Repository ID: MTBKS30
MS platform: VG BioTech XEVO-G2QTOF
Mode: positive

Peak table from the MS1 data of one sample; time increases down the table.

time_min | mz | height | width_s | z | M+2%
10.30 | 121.065 | 1.4e2 | 2 | - | -
10.30 | 142.124 | 3.9e2 | 4 | - | -
10.30 | 195.993 | 2.2e2 | 3 | - | -
10.30 | 156.986 | 1.2e2 | 1 | - | -
10.31 | 132.530 | 1.8e2 | 1 | - | -
10.31 | 190.958 | 1.6e2 | 2 | - | -
10.31 | 140.999 | 1.4e2 | 2 | - | -
10.31 | 171.150 | 1.2e2 | 2 | - | -
10.31 | 151.031 | 1.8e2 | 3 | - | -
10.31 | 268.086 | 1.4e2 | 3 | - | -
10.31 | 148.062 | 2.6e2 | 1 | - | -
10.31 | 104.107 | 1.2e2 | 4 | - | -
10.32 | 130.046 | 1.9e2 | 2 | - | -
10.32 | 381.079 | 1.6e2 | 3 | - | -
10.32 | 313.275 | 3.5e2 | 1 | - | -
10.32 | 140.994 | 2.7e2 | 2 | - | -
10.32 | 110.018 | 1.3e2 | 2 | - | -
10.33 | 158.117 | 2.0e2 | 4 | - | -
10.33 | 101.072 | 1.7e2 | 5 | - | -
10.33 | 279.233 | 1.6e2 | 5 | - | -
10.33 | 128.108 | 1.2e2 | 4 | - | -
10.33 | 447.253 | 1.6e2 | 3 | - | -
10.34 | 163.040 | 3.6e2 | 3 | - | -
10.34 | 223.986 | 2.7e2 | 3 | - | -
10.34 | 140.997 | 2.3e2 | 3 | - | -
10.34 | 106.085 | 1.5e2 | 5 | - | -
10.34 | 149.022 | 1.3e2 | 6 | - | -
10.37 | 160.096 | 2.2e2 | 3 | - | -
10.37 | 267.271 | 2.0e2 | 3 | - | -
10.37 | 151.030 | 1.7e2 | 3 | - | -
10.37 | 147.929 | 1.6e2 | 3 | - | -
10.37 | 109.519 | 1.9e2 | 3 | - | -
10.37 | 176.090 | 1.3e2 | 4 | - | -
10.37 | 523.251 | 1.6e2 | 3 | - | -
10.37 | 135.079 | 1.3e2 | 3 | - | -
10.38 | 142.121 | 3.9e2 | 4 | - | -
10.38 | 141.981 | 2.4e2 | 4 | - | -
10.38 | 156.987 | 1.5e2 | 3 | - | -
10.39 | 465.261 | 1.7e2 | 3 | - | -
10.39 | 116.070 | 1.3e2 | 6 | - | -
10.39 | 255.233 | 2.2e2 | 1 | - | -
10.39 | 284.268 | 1.4e2 | 5 | - | -
10.39 | 128.106 | 1.5e2 | 3 | - | -
10.39 | 169.086 | 1.3e2 | 6 | - | -
10.40 | 190.955 | 2.0e2 | 2 | - | -
10.40 | 101.069 | 1.9e2 | 3 | - | -
10.40 | 160.100 | 2.0e2 | 1 | - | -
10.40 | 147.934 | 1.6e2 | 6 | - | -
10.40 | 151.034 | 1.6e2 | 2 | - | -
10.40 | 94.546 | 1.2e2 | 3 | - | -
10.41 | 182.959 | 2.4e2 | 1 | - | -
10.41 | 94.043 | 2.1e2 | 3 | - | -
10.41 | 447.245 | 1.3e2 | 2 | - | -
10.41 | 195.991 | 1.4e2 | 3 | - | -
10.42 | 149.025 | 1.7e2 | 1 | - | -
10.42 | 297.248 | 1.4e2 | 2 | - | -
10.42 | 286.908 | 1.3e2 | 3 | - | -
10.42 | 224.161 | 3.1e2 | 1 | - | -
10.42 | 314.281 | 3.0e2 | 2 | - | -
10.42 | 523.233 | 1.7e2 | 1 | - | -
10.43 | 130.048 | 2.5e2 | 9 | - | -
10.43 | 143.956 | 1.8e2 | 2 | - | -
10.43 | 102.131 | 1.2e2 | 1 | - | -
10.43 | 186.981 | 3.7e2 | 5 | - | -
10.43 | 255.229 | 2.2e2 | 6 | - | -
10.43 | 141.984 | 2.1e2 | 3 | - | -
10.43 | 156.993 | 1.5e2 | 1 | - | -
10.43 | 140.994 | 2.5e2 | 2 | - | -
10.44 | 94.046 | 1.9e2 | 1 | - | -
10.44 | 188.960 | 1.6e2 | 2 | - | -
10.44 | 281.248 | 1.5e2 | 6 | - | -
10.44 | 354.412 | 1.3e2 | 1 | - | -
10.45 | 284.912 | 2.1e2 | 2 | - | -
10.46 | 140.989 | 1.4e2 | 3 | - | -
10.46 | 91.506 | 2.7e2 | 3 | - | -
10.46 | 153.126 | 1.7e2 | 4 | - | -
10.46 | 160.983 | 1.3e2 | 3 | - | -
10.46 | 314.279 | 2.7e2 | 7 | - | -
10.46 | 102.127 | 1.4e2 | 4 | - | -
10.47 | 301.215 | 3.9e2 | 3 | - | -
10.47 | 156.988 | 2.5e2 | 6 | - | -
10.47 | 148.059 | 2.4e2 | 8 | - | -
10.47 | 449.103 | 1.6e2 | 3 | - | -
10.47 | 283.269 | 2.9e2 | 2 | - | -
10.47 | 147.930 | 2.4e2 | 4 | - | -
10.47 | 85.075 | 2.1e2 | 2 | - | -
10.47 | 207.157 | 1.7e2 | 1 | - | -
10.48 | 163.038 | 3.8e2 | 8 | - | -
10.48 | 439.193 | 1.9e2 | 1 | - | -
10.48 | 485.291 | 1.7e2 | 4 | - | -
10.48 | 190.952 | 1.9e2 | 2 | - | -
10.49 | 284.264 | 2.2e2 | 3 | - | -
10.49 | 169.086 | 1.5e2 | 1 | - | -
10.49 | 267.263 | 1.4e2 | 3 | - | -
10.49 | 297.240 | 1.3e2 | 2 | - | -
10.49 | 110.018 | 1.6e2 | 1 | - | -
10.49 | 153.132 | 1.2e2 | 2 | - | -
10.50 | 301.213 | 3.2e2 | 1 | - | -
10.50 | 171.149 | 1.5e2 | 4 | - | -
10.50 | 467.279 | 1.3e2 | 5 | - | -
10.51 | 182.958 | 2.6e2 | 3 | - | -
10.51 | 188.958 | 2.1e2 | 5 | - | -
10.51 | 314.286 | 1.3e2 | 3 | - | -
10.54 | 267.271 | 2.4e2 | 2 | - | -
10.54 | 131.531 | 2.4e2 | 2 | - | -
10.54 | 149.025 | 1.5e2 | 3 | - | -
10.54 | 255.238 | 1.4e2 | 4 | - | -
10.54 | 186.982 | 3.7e2 | 7 | - | -
10.54 | 615.404 | 2.2e2 | 4 | - | -
10.54 | 485.297 | 1.4e2 | 3 | - | -
10.55 | 223.990 | 3.8e2 | 4 | - | -
10.55 | 153.127 | 1.8e2 | 3 | - | -
10.55 | 182.963 | 2.8e2 | 2 | - | -
10.56 | 149.929 | 2.0e2 | 2 | - | -
10.57 | 132.529 | 1.4e2 | 2 | - | -
10.57 | 111.520 | 3.8e2 | 2 | - | -
10.57 | 140.995 | 2.5e2 | 6 | - | -
10.57 | 160.984 | 1.3e2 | 5 | - | -
10.57 | 112.088 | 1.4e2 | 2 | - | -
10.58 | 90.503 | 4.0e2 | 1 | - | -
10.58 | 91.503 | 3.1e2 | 9 | - | -
10.58 | 114.016 | 1.4e2 | 2 | - | -
10.59 | 142.121 | 2.3e2 | 3 | - | -
10.59 | 224.164 | 2.4e2 | 4 | - | -
10.59 | 314.270 | 1.9e2 | 4 | - | -
10.59 | 190.961 | 1.6e2 | 1 | - | -
10.59 | 153.126 | 1.2e2 | 2 | - | -
10.59 | 256.917 | 1.2e2 | 4 | - | -
10.60 | 156.990 | 2.4e2 | 4 | - | -
10.61 | 267.263 | 1.7e2 | 1 | - | -
10.61 | 299.194 | 1.4e2 | 2 | - | -
10.61 | 111.116 | 1.3e2 | 4 | - | -
10.62 | 188.959 | 1.7e2 | 1 | - | -
10.62 | 255.234 | 1.3e2 | 3 | - | -
10.63 | 186.975 | 4.1e2 | 2 | - | -
10.63 | 195.993 | 1.7e2 | 2 | - | -
10.63 | 190.957 | 1.7e2 | 1 | - | -
10.63 | 149.932 | 1.6e2 | 4 | - | -
10.63 | 284.268 | 1.2e2 | 3 | - | -
10.63 | 267.267 | 2.1e2 | 1 | - | -
10.63 | 188.954 | 1.6e2 | 2 | - | -
10.63 | 171.150 | 1.6e2 | 2 | - | -
10.64 | 182.960 | 2.4e2 | 2 | - | -
10.64 | 91.502 | 2.2e2 | 3 | - | -
10.64 | 615.396 | 1.5e2 | 4 | - | -
10.64 | 109.519 | 1.3e2 | 3 | - | -
10.64 | 165.984 | 1.2e2 | 3 | - | -
10.64 | 142.124 | 1.9e2 | 2 | - | -
10.65 | 485.287 | 1.6e2 | 2 | - | -
10.66 | 186.978 | 3.3e2 | 6 | - | -
10.66 | 85.075 | 1.4e2 | 2 | - | -
10.66 | 267.271 | 2.0e2 | 2 | - | -
10.66 | 141.977 | 1.6e2 | 2 | - | -
10.66 | 265.252 | 1.2e2 | 5 | - | -
10.67 | 131.535 | 2.7e2 | 5 | - | -
10.67 | 85.073 | 1.4e2 | 2 | - | -
10.67 | 148.058 | 1.2e2 | 3 | - | -
10.68 | 91.505 | 2.8e2 | 4 | - | -
10.68 | 178.989 | 2.0e2 | 1 | - | -
10.68 | 158.962 | 1.4e2 | 2 | - | -
10.69 | 141.983 | 3.1e2 | 8 | - | -
10.69 | 110.020 | 2.1e2 | 4 | - | -
10.69 | 85.076 | 1.6e2 | 5 | - | -
10.71 | 140.995 | 3.1e2 | 3 | - | -
10.71 | 149.929 | 1.6e2 | 6 | - | -
10.71 | 174.954 | 1.2e2 | 3 | - | -
10.72 | 102.127 | 1.5e2 | 2 | - | -
10.72 | 299.197 | 1.3e2 | 1 | - | -
10.72 | 284.912 | 2.8e2 | 3 | - | -
10.72 | 314.273 | 1.4e2 | 3 | - | -
10.72 | 114.017 | 1.3e2 | 2 | - | -
10.72 | 143.957 | 1.3e2 | 2 | - | -
10.72 | 291.615 | 1.2e2 | 3 | - | -
10.73 | 256.911 | 1.6e2 | 5 | - | -
10.73 | 190.957 | 3.5e2 | 1 | - | -
10.73 | 140.992 | 2.2e2 | 2 | - | -
10.73 | 188.978 | 1.2e2 | 3 | - | -
10.73 | 130.049 | 1.4e2 | 7 | - | -
10.74 | 91.503 | 2.9e2 | 7 | - | -
10.74 | 112.518 | 3.6e2 | 4 | - | -
10.74 | 338.278 | 1.9e2 | 2 | - | -
10.75 | 160.983 | 1.4e2 | 2 | - | -
10.75 | 131.532 | 2.8e2 | 8 | - | -
10.75 | 263.237 | 1.2e2 | 2 | - | -
10.76 | 314.280 | 1.8e2 | 1 | - | -
10.76 | 171.145 | 1.7e2 | 3 | - | -
10.76 | 182.964 | 1.6e2 | 2 | - | -
10.76 | 149.022 | 1.3e2 | 2 | - | -
10.76 | 121.063 | 1.3e2 | 1 | - | -
10.76 | 226.179 | 1.2e2 | 2 | - | -
10.77 | 144.982 | 1.2e2 | 2 | - | -
10.77 | 188.958 | 2.7e2 | 4 | - | -
10.77 | 90.509 | 2.7e2 | 2 | - | -
10.78 | 140.996 | 2.0e2 | 2 | - | -
10.79 | 163.038 | 1.5e2 | 3 | - | -
10.81 | 188.954 | 1.9e2 | 2 | - | -
10.81 | 607.238 | 2.4e2 | 2 | - | -
10.81 | 487.214 | 2.0e2 | 4 | - | -
10.81 | 113.018 | 1.7e2 | 2 | - | -
10.82 | 607.265 | 3.9e2 | 5 | 1 | -
